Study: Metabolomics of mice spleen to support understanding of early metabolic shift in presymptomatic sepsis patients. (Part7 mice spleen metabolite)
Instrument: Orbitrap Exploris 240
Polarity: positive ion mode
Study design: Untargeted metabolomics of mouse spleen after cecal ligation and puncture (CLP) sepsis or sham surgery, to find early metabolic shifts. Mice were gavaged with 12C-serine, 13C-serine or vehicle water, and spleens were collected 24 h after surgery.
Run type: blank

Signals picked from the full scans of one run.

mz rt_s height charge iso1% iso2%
481.725 251 3.5e4 - - -
346.009 251 2.7e4 - - -
162.956 251 2.3e5 - - -
96.982 251 6.1e4 - - -
97.966 251 3.2e4 - - -
180.967 251 3.1e4 - - -
309.870 251 2.5e4 - - -
471.795 251 2.4e4 - - -
484.828 252 1.3e5 - - -
462.825 252 1.2e5 1 19 22
363.790 252 7.8e4 - - -
467.801 252 6.8e4 - - -
482.834 252 3.7e4 - - -
463.808 252 3.5e4 - - -
279.884 252 3.2e4 - - -
267.884 252 2.3e4 - - -
425.814 252 2.0e4 - - -
131.975 252 2.0e4 - - -
365.105 252 2.0e4 - - -
470.812 253 7.7e4 - - -
480.836 253 5.1e4 - - -
460.830 253 3.0e4 - - -
240.123 253 2.9e4 - - -
92.996 253 2.6e4 - - -
119.959 254 1.7e5 - - -
103.050 254 9.5e4 - - -
422.804 254 4.1e4 - - -
488.822 255 4.3e4 - - -
466.818 255 2.8e4 - - -
77.965 255 2.6e4 - - -
254.139 256 1.2e5 1 15 -
381.800 256 7.2e4 - - -
125.032 256 2.6e4 - - -
130.965 256 2.3e4 - - -
127.073 256 2.2e4 - - -
467.746 256 2.1e4 - - -
118.966 257 1.8e5 - - -
119.959 257 1.5e5 - - -
266.912 257 2.6e4 - - -
227.201 257 2.1e4 - - -
